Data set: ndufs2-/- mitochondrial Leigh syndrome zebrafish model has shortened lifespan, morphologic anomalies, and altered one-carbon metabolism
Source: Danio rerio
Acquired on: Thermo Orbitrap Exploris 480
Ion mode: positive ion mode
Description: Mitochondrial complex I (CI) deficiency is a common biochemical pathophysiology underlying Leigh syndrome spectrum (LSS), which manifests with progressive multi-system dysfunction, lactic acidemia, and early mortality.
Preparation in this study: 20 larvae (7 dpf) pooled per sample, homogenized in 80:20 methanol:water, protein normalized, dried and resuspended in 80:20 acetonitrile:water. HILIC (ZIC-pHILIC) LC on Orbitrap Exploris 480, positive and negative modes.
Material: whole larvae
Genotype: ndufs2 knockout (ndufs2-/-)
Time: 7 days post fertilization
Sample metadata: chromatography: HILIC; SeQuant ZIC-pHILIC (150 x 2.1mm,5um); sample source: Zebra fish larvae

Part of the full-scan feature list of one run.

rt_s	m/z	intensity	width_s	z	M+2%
156	778.566	1.1e5	16	-	-
156	130.087	9.8e4	19	-	-
156	286.202	9.5e4	11	-	-
157	144.982	2.3e5	40	-	-
159	176.092	1.6e6	56	1	-
159	158.081	1.5e6	50	1	-
159	760.564	4.4e5	23	-	-
159	275.148	2.3e5	70	-	-
159	228.196	1.6e5	116	-	-
159	153.064	9.9e4	16	-	-
160	760.609	5.5e5	29	-	-
160	172.117	1.6e5	97	-	-
160	800.540	1.4e5	136	-	-
160	804.624	1.4e5	44	-	-
160	270.149	9.9e4	26	-	-
160	850.609	9.8e4	11	-	-
162	118.123	1.5e6	113	-	-
162	124.087	6.4e5	31	-	-
162	166.108	2.0e5	99	-	-
162	207.160	1.4e5	162	-	-
163	760.564	3.8e5	40	-	-
163	716.560	1.3e5	70	-	-
163	95.061	1.2e5	16	-	-
163	776.619	1.1e5	70	-	-
165	84.622	1.3e6	24	-	-
165	274.144	1.2e6	155	-	-
165	89.620	1.0e6	17	-	-
165	188.092	7.7e5	99	-	-
165	688.529	4.0e5	49	-	-
165	84.286	4.0e5	16	-	-
165	702.545	2.7e5	67	-	-
165	806.595	1.9e5	17	-	-
165	760.623	1.4e5	21	-	-
165	226.776	1.2e5	79	-	-
165	302.208	1.0e5	14	-	-
165	190.148	9.7e4	90	-	-
165	787.510	9.3e4	19	-	-
166	770.571	5.7e5	112	-	-
166	761.613	2.3e5	30	-	-
166	88.051	2.0e5	104	-	-
166	717.528	1.9e5	23	-	-
166	303.200	1.7e5	110	-	-
166	193.109	1.6e5	36	-	-
166	295.166	1.6e5	103	-	-
166	147.113	1.0e5	27	-	-
166	810.530	9.7e4	10	-	-
166	874.502	9.1e4	16	-	-
167	247.174	6.8e5	133	-	-
169	300.181	3.6e5	139	-	-
170	112.087	1.5e5	42	-	-
170	897.776	1.1e5	30	-	-
170	527.319	1.1e5	26	-	-
170	842.640	9.9e4	16	-	-
170	141.114	8.7e4	36	-	-
172	198.161	1.4e6	87	1	-
172	116.071	8.8e5	179	-	-
172	760.609	4.2e5	44	-	-
172	760.563	3.9e5	6	-	-
172	84.286	3.4e5	7	-	-
172	166.098	2.5e5	93	-	-
172	806.595	1.7e5	9	-	-
172	102.128	1.6e5	92	-	-
172	765.565	1.5e5	10	-	-
172	818.511	1.4e5	137	-	-
172	692.524	1.4e5	64	-	-
172	846.541	1.2e5	46	-	-
172	720.546	1.1e5	17	-	-
172	526.433	9.9e4	20	-	-
172	800.582	8.7e4	11	-	-
172	786.485	8.7e4	26	-	-
173	210.080	5.6e5	106	-	-
173	90.092	3.3e5	112	-	-
173	819.612	1.4e5	79	-	-
173	286.202	1.4e5	32	-	-
173	839.637	1.1e5	42	-	-
173	280.097	9.2e4	13	-	-
173	288.218	8.8e4	14	-	-
176	145.098	1.8e5	50	-	-
176	274.177	1.2e5	57	-	-
176	176.074	1.2e5	9	-	-
176	142.087	9.2e4	11	-	-
177	770.562	1.8e5	82	-	-
177	290.270	1.4e5	103	-	-
177	852.555	1.2e5	32	-	-
177	758.224	1.1e5	14	-	-
179	171.113	1.5e6	107	-	-
179	181.092	1.4e5	60	-	-
179	117.103	1.0e5	14	-	-
180	111.056	3.0e5	102	-	-
180	125.071	2.2e5	90	-	-
180	100.076	1.3e5	86	-	-
180	700.529	8.4e4	14	-	-
182	88.112	3.0e5	103	-	-
182	211.137	2.5e5	92	-	-
183	113.071	1.2e5	86	-	-
183	249.127	1.0e5	23	-	-
183	308.234	9.1e4	47	-	-
185	190.108	1.5e5	92	-	-
185	858.527	1.2e5	23	-	-
185	737.581	1.1e5	64	-	-
